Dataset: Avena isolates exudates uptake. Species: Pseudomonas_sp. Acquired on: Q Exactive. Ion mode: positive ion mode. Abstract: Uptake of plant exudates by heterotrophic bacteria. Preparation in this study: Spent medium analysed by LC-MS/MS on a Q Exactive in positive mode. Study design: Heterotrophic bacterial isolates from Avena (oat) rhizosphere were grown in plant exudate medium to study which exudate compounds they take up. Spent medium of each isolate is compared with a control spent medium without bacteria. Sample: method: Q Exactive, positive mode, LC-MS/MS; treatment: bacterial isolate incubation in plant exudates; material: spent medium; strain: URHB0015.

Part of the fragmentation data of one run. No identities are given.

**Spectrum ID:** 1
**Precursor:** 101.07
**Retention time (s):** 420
m/z (Th)|Intensity
58.0663|107
59.0616|1000
60.0455|50
72.0820|38
74.0975|212
83.0867|35
84.0818|135
101.0719|55

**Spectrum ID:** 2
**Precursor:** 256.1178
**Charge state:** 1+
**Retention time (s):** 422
m/z (Th)|Intensity
60.0456|1000
90.0559|125
137.0605|44
177.0554|38
256.1192|412

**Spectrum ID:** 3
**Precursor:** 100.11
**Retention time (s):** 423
m/z (Th)|Intensity
55.0554|402
59.0615|570
83.0865|1000
84.0898|38
100.1129|288

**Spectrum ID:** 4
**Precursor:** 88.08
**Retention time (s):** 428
m/z (Th)|Intensity
56.0506|32
70.0662|295
71.0614|40
72.0455|20
72.0819|9
88.0767|1000

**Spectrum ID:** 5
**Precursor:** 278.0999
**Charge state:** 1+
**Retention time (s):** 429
m/z (Th)|Intensity
76.9212|8
103.0398|10
107.9679|14
115.1127|8
115.1286|9
135.1548|9
135.1665|10
143.1660|10
149.0239|232
167.0346|15
269.1937|10
278.1009|1000

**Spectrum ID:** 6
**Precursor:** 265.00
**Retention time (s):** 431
m/z (Th)|Intensity
223.9780|444
241.9886|1000
256.0043|304

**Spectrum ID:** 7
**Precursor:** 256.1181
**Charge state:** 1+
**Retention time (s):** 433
m/z (Th)|Intensity
60.0456|1000
90.0560|132
137.0603|41
177.0554|49
256.1192|369

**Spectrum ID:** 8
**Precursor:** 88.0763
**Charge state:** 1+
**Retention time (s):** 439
m/z (Th)|Intensity
70.0662|271
71.0694|9
72.0455|31
72.0818|111
88.0767|1000

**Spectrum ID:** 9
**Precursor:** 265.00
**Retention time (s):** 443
m/z (Th)|Intensity
223.9775|364
241.9884|1000
256.0039|376

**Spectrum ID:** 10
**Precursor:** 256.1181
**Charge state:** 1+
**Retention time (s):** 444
m/z (Th)|Intensity
60.0456|1000
90.0558|117
137.0606|46
256.1188|372

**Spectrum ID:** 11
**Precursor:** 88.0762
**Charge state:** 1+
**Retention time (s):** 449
m/z (Th)|Intensity
70.0662|295
72.0454|42
72.0819|133
88.0767|1000

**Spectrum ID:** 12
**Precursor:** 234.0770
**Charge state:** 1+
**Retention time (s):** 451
m/z (Th)|Intensity
88.0223|35
112.0741|179
144.9937|879
168.1781|32
234.0775|1000

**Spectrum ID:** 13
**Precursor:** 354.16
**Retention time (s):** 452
m/z (Th)|Intensity
53.9889|10
103.0763|241
175.1330|18
333.1026|12
354.1588|1000

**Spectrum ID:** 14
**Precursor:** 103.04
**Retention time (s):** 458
m/z (Th)|Intensity
58.0662|104
59.0103|18
59.0504|19
62.9300|23
70.9414|21
74.0610|34
74.0973|197
103.0398|1000

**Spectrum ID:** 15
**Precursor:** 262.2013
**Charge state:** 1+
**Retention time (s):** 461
m/z (Th)|Intensity
68.9903|9
104.9933|152
133.0179|40
149.0238|18
169.9917|12
177.0443|43
183.9860|10
203.0235|40
221.0342|185
244.1918|67
262.2023|1000

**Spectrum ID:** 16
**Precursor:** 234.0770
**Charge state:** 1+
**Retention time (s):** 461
m/z (Th)|Intensity
57.0712|29
88.0226|48
112.0737|240
144.9936|954
163.0035|31
234.0776|1000

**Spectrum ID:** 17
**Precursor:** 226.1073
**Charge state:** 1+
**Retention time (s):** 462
m/z (Th)|Intensity
60.0455|1000
90.0561|109
107.0499|62
114.9621|49
226.1088|294

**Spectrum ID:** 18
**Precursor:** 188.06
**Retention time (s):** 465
m/z (Th)|Intensity
83.0865|112
88.0225|882
142.0693|34
188.0620|1000

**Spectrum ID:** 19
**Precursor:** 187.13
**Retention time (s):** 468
m/z (Th)|Intensity
83.0866|130
88.0225|891
104.9932|32
105.0487|28
130.9391|29
142.0691|27
187.1268|1000

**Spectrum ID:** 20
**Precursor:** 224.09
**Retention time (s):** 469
m/z (Th)|Intensity
56.0505|17
87.0448|16
107.0497|79
120.0450|62
121.0285|15
133.0656|15
138.0551|60
161.0605|343
164.0704|48
165.0553|21
206.0822|277
224.0923|1000

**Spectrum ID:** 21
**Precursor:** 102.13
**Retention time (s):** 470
m/z (Th)|Intensity
56.0506|13
58.0662|51
59.0615|226
60.0454|8
72.0818|12
74.0610|53
74.0975|140
102.1286|1000

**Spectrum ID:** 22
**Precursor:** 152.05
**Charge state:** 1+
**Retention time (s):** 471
m/z (Th)|Intensity
58.0663|127
59.0741|233
65.0443|16
134.0604|31
139.0023|19
152.0478|1000

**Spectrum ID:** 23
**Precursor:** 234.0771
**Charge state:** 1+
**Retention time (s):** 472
m/z (Th)|Intensity
88.0226|36
112.0739|243
144.9936|831
179.1069|25
234.0777|1000

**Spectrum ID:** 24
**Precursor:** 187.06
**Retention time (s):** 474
m/z (Th)|Intensity
83.0865|17
88.0225|154
104.9932|9
187.0585|1000

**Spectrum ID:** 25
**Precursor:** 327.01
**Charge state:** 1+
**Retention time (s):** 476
m/z (Th)|Intensity
98.9851|1000
103.0399|48
174.9929|469
251.0011|161

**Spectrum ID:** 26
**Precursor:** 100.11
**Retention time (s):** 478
m/z (Th)|Intensity
55.0554|357
56.9659|39
59.0615|1000
60.0455|38
83.0865|880
100.1129|256

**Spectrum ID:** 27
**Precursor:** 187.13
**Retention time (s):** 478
m/z (Th)|Intensity
83.0864|115
88.0225|883
104.9930|72
130.9395|43
142.0686|51
187.1268|1000

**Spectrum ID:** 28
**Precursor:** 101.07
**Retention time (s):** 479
m/z (Th)|Intensity
55.0554|190
58.0664|40
59.0615|1000
60.0455|53
74.0611|53
74.0975|80
83.0865|366
84.0899|80
101.0719|53

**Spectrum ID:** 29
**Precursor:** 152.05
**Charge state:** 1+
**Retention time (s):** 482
m/z (Th)|Intensity
58.0662|176
59.0740|164
89.0607|29
100.9353|16
134.0602|18
135.0560|260
152.0477|1000

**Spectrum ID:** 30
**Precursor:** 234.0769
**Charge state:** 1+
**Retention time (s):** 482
m/z (Th)|Intensity
88.0223|35
112.0738|195
144.9936|933
234.0777|1000

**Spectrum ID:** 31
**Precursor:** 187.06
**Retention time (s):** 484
m/z (Th)|Intensity
83.0865|77
88.0225|547
104.9932|38
105.0486|31
142.0692|29
187.0585|1000

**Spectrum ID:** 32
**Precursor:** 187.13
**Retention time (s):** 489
m/z (Th)|Intensity
83.0866|120
88.0225|903
104.9932|27
105.0487|56
130.9391|30
142.0687|27
187.1270|1000

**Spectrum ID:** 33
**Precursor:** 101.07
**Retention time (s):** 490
m/z (Th)|Intensity
55.0554|465
56.0588|42
59.0615|411
74.0974|44
83.0865|1000
84.0899|174

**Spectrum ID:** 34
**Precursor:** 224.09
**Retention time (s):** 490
m/z (Th)|Intensity
107.0498|42
120.0451|17
161.0604|127
164.0708|17
165.0550|43
185.0594|12
206.0816|132
224.0924|1000

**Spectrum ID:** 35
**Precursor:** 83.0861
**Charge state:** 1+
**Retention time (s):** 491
m/z (Th)|Intensity
55.0554|1000
83.0865|163

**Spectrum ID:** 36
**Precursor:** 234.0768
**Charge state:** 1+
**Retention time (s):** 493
m/z (Th)|Intensity
112.0741|249
144.9937|930
234.0779|1000

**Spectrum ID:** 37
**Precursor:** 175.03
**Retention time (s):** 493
m/z (Th)|Intensity
98.9851|290
128.1019|88
129.0218|222
129.1053|1000
157.0169|628
175.0277|940

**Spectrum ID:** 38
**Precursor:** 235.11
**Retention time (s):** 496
m/z (Th)|Intensity
57.0709|6
80.0703|5
112.0742|37
122.0603|7
144.9938|124
146.9887|6
179.1081|9
235.1086|1000

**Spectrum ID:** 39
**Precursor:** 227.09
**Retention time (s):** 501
m/z (Th)|Intensity
60.0455|1000
61.0489|40
90.0559|91
107.0501|44
167.0548|117
227.0870|171

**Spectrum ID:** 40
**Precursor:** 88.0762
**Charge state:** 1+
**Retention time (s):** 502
m/z (Th)|Intensity
70.0662|274
72.0455|32
72.0818|138
72.9991|8
88.0767|1000

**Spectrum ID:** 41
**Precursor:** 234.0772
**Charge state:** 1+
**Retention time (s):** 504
m/z (Th)|Intensity
112.0742|193
144.9937|999
234.0774|1000

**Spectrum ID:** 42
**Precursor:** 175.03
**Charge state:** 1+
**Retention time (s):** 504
m/z (Th)|Intensity
88.0226|24
98.9850|214
124.0513|22
129.0222|199
129.1053|344
156.0659|52
156.0774|57
157.0170|598
175.0276|1000

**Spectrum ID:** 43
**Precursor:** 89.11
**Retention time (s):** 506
m/z (Th)|Intensity
70.0662|318
71.0695|39
72.0454|158
72.0818|1000

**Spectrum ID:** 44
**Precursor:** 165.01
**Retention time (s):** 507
m/z (Th)|Intensity
62.9829|101
101.0094|52
119.0197|344
124.0248|97
137.0300|90
142.0356|1000
143.0368|85
160.0461|163

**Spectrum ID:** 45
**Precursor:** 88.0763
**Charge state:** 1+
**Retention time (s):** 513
m/z (Th)|Intensity
70.0662|287
72.0455|42
72.0819|166
88.0767|1000

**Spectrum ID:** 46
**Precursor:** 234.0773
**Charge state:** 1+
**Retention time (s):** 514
m/z (Th)|Intensity
112.0742|236
144.9938|978
234.0778|1000

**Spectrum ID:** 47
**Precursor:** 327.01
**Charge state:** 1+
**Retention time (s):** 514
m/z (Th)|Intensity
98.9851|1000
174.9929|520
251.0010|147

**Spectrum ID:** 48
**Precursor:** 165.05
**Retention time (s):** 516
m/z (Th)|Intensity
62.9829|216
101.0094|65
119.0198|390
120.0204|37
124.0252|81
137.0302|109
142.0356|1000
143.0375|81
160.0461|177

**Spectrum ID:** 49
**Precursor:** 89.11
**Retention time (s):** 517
m/z (Th)|Intensity
70.0663|303
71.0696|31
72.0455|196
72.0819|1000
73.0659|43
73.0851|37

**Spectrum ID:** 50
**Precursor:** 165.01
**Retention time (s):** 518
m/z (Th)|Intensity
62.9829|193
101.0094|43
119.0197|373
124.0248|74
137.0302|113
142.0356|1000
143.0370|68
160.0464|187

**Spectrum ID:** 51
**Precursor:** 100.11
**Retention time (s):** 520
m/z (Th)|Intensity
55.0554|404
56.9660|335
59.0616|683
71.9529|190
83.0866|1000
84.0898|33
100.1129|251

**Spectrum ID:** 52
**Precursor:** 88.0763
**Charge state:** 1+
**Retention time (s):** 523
m/z (Th)|Intensity
70.0662|278
72.0455|35
72.0819|166
88.0767|1000

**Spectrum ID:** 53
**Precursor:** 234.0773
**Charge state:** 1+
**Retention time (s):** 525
m/z (Th)|Intensity
88.0224|34
112.0742|247
144.9936|941
158.0191|32
234.0775|1000

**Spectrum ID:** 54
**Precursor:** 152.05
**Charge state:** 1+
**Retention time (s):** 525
m/z (Th)|Intensity
58.0662|121
59.0741|162
88.0262|18
135.0555|32
145.0204|19
147.0728|22
152.0479|1000

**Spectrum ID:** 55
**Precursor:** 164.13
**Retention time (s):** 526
m/z (Th)|Intensity
62.9829|159
88.1068|383
101.0095|57
102.0923|47
119.0197|321
120.1027|95
124.0250|82
137.0300|82
142.0356|995
148.1275|366
158.9640|40
160.0462|169
164.1289|1000

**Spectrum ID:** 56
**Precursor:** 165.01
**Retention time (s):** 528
m/z (Th)|Intensity
62.9829|193
88.1069|603
101.0093|63
102.0922|43
119.0197|360
120.1031|65
124.0248|75
137.0303|123
142.0357|1000
143.0372|87
148.1277|615
160.0464|190

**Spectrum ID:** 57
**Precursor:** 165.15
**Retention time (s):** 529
m/z (Th)|Intensity
62.9829|205
87.1005|40
88.1069|713
101.0089|62
102.0920|32
119.0197|411
120.0205|37
120.1025|62
124.0251|101
137.0299|96
142.0356|1000
143.0369|141
148.1277|604
149.1310|36
160.0461|153
165.1528|55

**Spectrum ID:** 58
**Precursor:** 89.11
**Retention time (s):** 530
m/z (Th)|Intensity
70.0662|313
71.0696|32
72.0455|195
72.0819|1000
73.0851|31

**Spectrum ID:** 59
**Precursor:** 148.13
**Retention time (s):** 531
m/z (Th)|Intensity
65.0397|139
88.1069|973
93.0345|49
98.0368|32
102.0922|40
105.0344|40
121.0292|1000
148.1277|789

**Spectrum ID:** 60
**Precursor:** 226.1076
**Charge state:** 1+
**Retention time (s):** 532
m/z (Th)|Intensity
60.0455|1000
90.0562|83
107.0503|40
114.9622|96
226.1086|199
